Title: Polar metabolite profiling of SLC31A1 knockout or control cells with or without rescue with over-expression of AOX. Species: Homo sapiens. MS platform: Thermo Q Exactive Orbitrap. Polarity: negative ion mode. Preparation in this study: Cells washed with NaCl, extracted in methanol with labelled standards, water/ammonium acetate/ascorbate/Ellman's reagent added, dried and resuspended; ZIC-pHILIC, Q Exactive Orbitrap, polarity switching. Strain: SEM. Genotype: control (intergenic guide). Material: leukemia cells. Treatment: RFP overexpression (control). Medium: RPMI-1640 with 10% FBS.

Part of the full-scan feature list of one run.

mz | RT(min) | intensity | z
104.035 | 9.39 | 6.4e5 | -
148.050 | 9.39 | 5.0e5 | -
125.025 | 9.39 | 2.6e5 | -
147.043 | 9.39 | 2.3e5 | -
160.025 | 9.39 | 2.2e5 | -
96.977 | 9.39 | 2.2e5 | -
164.028 | 9.39 | 1.4e5 | -
229.959 | 9.39 | 1.1e5 | -
315.082 | 9.39 | 9.5e4 | -
84.009 | 9.39 | 9.5e4 | -
114.028 | 9.39 | 8.3e4 | -
384.079 | 9.39 | 7.7e4 | -
215.020 | 9.39 | 7.6e4 | -
427.110 | 9.39 | 7.2e4 | -
535.027 | 9.41 | 1.4e5 | 1
75.009 | 9.42 | 1.4e6 | -
175.018 | 9.42 | 1.3e6 | -
152.060 | 9.42 | 9.0e5 | -
174.964 | 9.42 | 7.5e5 | -
336.066 | 9.42 | 2.9e5 | -
141.020 | 9.42 | 2.7e5 | -
390.081 | 9.42 | 2.1e5 | -
100.012 | 9.42 | 1.5e5 | -
118.030 | 9.42 | 1.3e5 | -
144.030 | 9.42 | 1.3e5 | -
279.073 | 9.42 | 1.1e5 | -
185.969 | 9.42 | 1.0e5 | -
322.079 | 9.42 | 8.9e4 | -
397.099 | 9.42 | 7.0e4 | -
269.030 | 9.42 | 6.9e4 | -
214.049 | 9.44 | 1.2e6 | -
130.051 | 9.44 | 3.8e5 | -
344.061 | 9.44 | 3.7e5 | -
168.028 | 9.44 | 3.6e5 | -
95.980 | 9.44 | 3.0e5 | -
203.020 | 9.44 | 2.3e5 | -
278.999 | 9.44 | 1.8e5 | 1
159.030 | 9.44 | 1.6e5 | -
137.036 | 9.44 | 1.6e5 | -
493.121 | 9.44 | 6.6e4 | -
402.049 | 9.44 | 6.5e4 | -
120.046 | 9.44 | 6.5e4 | -
534.123 | 9.46 | 4.7e5 | 1
123.999 | 9.47 | 1.5e6 | -
71.014 | 9.47 | 6.6e5 | -
201.982 | 9.47 | 2.7e5 | -
143.072 | 9.47 | 1.2e5 | -
227.961 | 9.47 | 1.1e5 | -
350.074 | 9.47 | 1.0e5 | -
366.971 | 9.47 | 9.8e4 | -
152.035 | 9.47 | 8.1e4 | -
242.176 | 9.47 | 8.1e4 | -
329.113 | 9.48 | 2.6e5 | -
175.034 | 9.49 | 9.3e5 | -
154.028 | 9.49 | 3.6e5 | -
401.017 | 9.49 | 2.5e5 | -
177.004 | 9.49 | 1.5e5 | -
136.994 | 9.49 | 1.4e5 | -
197.978 | 9.49 | 1.4e5 | -
168.013 | 9.49 | 1.1e5 | -
345.047 | 9.49 | 1.0e5 | -
140.035 | 9.49 | 8.5e4 | -
439.111 | 9.49 | 8.5e4 | -
505.143 | 9.49 | 7.5e4 | -
223.046 | 9.49 | 7.5e4 | -
112.040 | 9.49 | 7.5e4 | -
233.155 | 9.49 | 7.1e4 | -
690.175 | 9.49 | 6.4e4 | -
358.092 | 9.51 | 1.8e5 | -
167.035 | 9.51 | 1.5e5 | -
146.025 | 9.51 | 1.4e5 | -
153.031 | 9.51 | 1.2e5 | -
733.187 | 9.51 | 1.0e5 | -
171.067 | 9.51 | 1.0e5 | -
261.073 | 9.51 | 8.3e4 | -
550.118 | 9.54 | 6.5e5 | 1
122.985 | 9.54 | 5.0e5 | -
218.036 | 9.54 | 3.8e5 | -
152.012 | 9.54 | 3.2e5 | -
205.036 | 9.54 | 2.8e5 | -
242.080 | 9.54 | 2.1e5 | -
220.033 | 9.54 | 1.9e5 | -
88.040 | 9.54 | 1.6e5 | -
280.036 | 9.54 | 1.5e5 | -
125.002 | 9.54 | 1.3e5 | -
150.002 | 9.54 | 1.0e5 | -
123.056 | 9.54 | 9.2e4 | -
135.056 | 9.54 | 9.1e4 | -
121.041 | 9.54 | 9.0e4 | -
303.054 | 9.54 | 7.1e4 | -
276.073 | 9.54 | 6.8e4 | -
153.946 | 9.54 | 6.6e4 | -
168.043 | 9.56 | 1.3e6 | -
78.959 | 9.56 | 7.9e5 | -
374.087 | 9.56 | 7.1e5 | 1
100.040 | 9.56 | 3.4e5 | -
225.065 | 9.56 | 3.0e5 | -
251.024 | 9.56 | 2.8e5 | -
95.962 | 9.56 | 2.1e5 | -
228.064 | 9.56 | 1.9e5 | -
154.003 | 9.56 | 1.7e5 | -
153.990 | 9.56 | 1.7e5 | -
283.067 | 9.56 | 1.5e5 | -
115.076 | 9.56 | 1.2e5 | -
110.991 | 9.56 | 1.2e5 | -
164.989 | 9.56 | 1.1e5 | -
84.009 | 9.56 | 1.1e5 | -
200.986 | 9.56 | 9.6e4 | -
387.067 | 9.56 | 9.0e4 | -
308.069 | 9.56 | 9.0e4 | -
137.041 | 9.59 | 8.5e5 | -
72.993 | 9.59 | 2.9e5 | -
197.977 | 9.59 | 1.3e5 | -
155.035 | 9.59 | 1.2e5 | -
230.986 | 9.59 | 6.5e4 | -
433.083 | 9.61 | 1.5e5 | 1
307.065 | 9.61 | 7.6e5 | -
686.126 | 9.61 | 6.7e5 | 1
175.033 | 9.61 | 4.2e5 | -
331.049 | 9.61 | 2.9e5 | -
477.070 | 9.61 | 2.8e5 | -
200.998 | 9.61 | 2.2e5 | -
213.002 | 9.61 | 2.0e5 | -
96.009 | 9.61 | 1.9e5 | -
171.030 | 9.61 | 1.7e5 | -
568.130 | 9.61 | 1.5e5 | 1
300.050 | 9.61 | 1.4e5 | -
172.958 | 9.61 | 1.4e5 | -
297.083 | 9.61 | 1.3e5 | -
197.057 | 9.61 | 1.2e5 | -
525.038 | 9.61 | 1.1e5 | 1
432.083 | 9.61 | 1.1e5 | -
181.014 | 9.61 | 1.0e5 | -
494.084 | 9.61 | 8.4e4 | -
198.061 | 9.61 | 8.2e4 | -
268.076 | 9.61 | 7.9e4 | -
476.073 | 9.61 | 7.7e4 | -
330.053 | 9.61 | 7.1e4 | -
412.065 | 9.61 | 6.7e4 | -
350.976 | 9.61 | 6.5e4 | -
319.031 | 9.63 | 1.2e6 | 1
353.054 | 9.63 | 1.6e5 | -
127.999 | 9.64 | 7.0e5 | -
433.080 | 9.64 | 2.3e5 | 1
405.085 | 9.64 | 1.8e5 | -
146.025 | 9.64 | 1.0e5 | -
125.995 | 9.64 | 9.7e4 | -
154.048 | 9.64 | 9.6e4 | -
109.030 | 9.64 | 8.8e4 | -
129.092 | 9.64 | 7.9e4 | -
689.130 | 9.64 | 6.9e4 | -
267.072 | 9.66 | 5.7e5 | -
566.115 | 9.66 | 5.3e5 | 1
274.057 | 9.66 | 2.5e5 | -
523.074 | 9.66 | 2.1e5 | -
469.085 | 9.66 | 1.7e5 | 1
156.001 | 9.66 | 1.3e5 | -
161.036 | 9.66 | 1.1e5 | -
157.087 | 9.66 | 1.1e5 | -
511.075 | 9.66 | 1.0e5 | -
280.983 | 9.66 | 1.0e5 | -
166.055 | 9.66 | 9.4e4 | -
312.086 | 9.66 | 8.7e4 | -
71.014 | 9.69 | 1.2e6 | -
257.982 | 9.69 | 5.8e5 | -
393.068 | 9.69 | 3.0e5 | -
395.084 | 9.69 | 2.6e5 | -
147.023 | 9.69 | 2.0e5 | -
100.012 | 9.69 | 1.7e5 | -
129.014 | 9.69 | 1.6e5 | -
291.084 | 9.69 | 1.2e5 | -
259.985 | 9.69 | 9.1e4 | -
350.976 | 9.69 | 7.2e4 | -
249.062 | 9.71 | 5.1e5 | -
193.036 | 9.71 | 1.0e6 | 1
207.051 | 9.71 | 1.7e5 | -
353.073 | 9.71 | 1.6e5 | 1
185.987 | 9.71 | 9.4e4 | -
433.063 | 9.71 | 7.6e4 | -
275.041 | 9.74 | 1.4e6 | -
363.035 | 9.74 | 7.9e5 | 1
381.048 | 9.74 | 7.7e5 | 1
219.051 | 9.74 | 7.5e5 | -
584.125 | 9.74 | 5.3e5 | 1
359.063 | 9.74 | 3.9e5 | 1
602.136 | 9.74 | 3.3e5 | -
495.080 | 9.74 | 3.1e5 | 1
221.031 | 9.74 | 2.9e5 | -
487.095 | 9.74 | 2.7e5 | 1
277.944 | 9.74 | 2.3e5 | -
337.078 | 9.74 | 2.0e5 | -
289.057 | 9.74 | 1.8e5 | -
100.988 | 9.74 | 1.6e5 | -
413.058 | 9.74 | 1.6e5 | -
529.085 | 9.74 | 1.4e5 | 1
467.084 | 9.74 | 1.1e5 | -
436.055 | 9.74 | 1.0e5 | -
185.082 | 9.74 | 9.9e4 | -
429.090 | 9.74 | 8.9e4 | -
411.079 | 9.74 | 8.8e4 | -
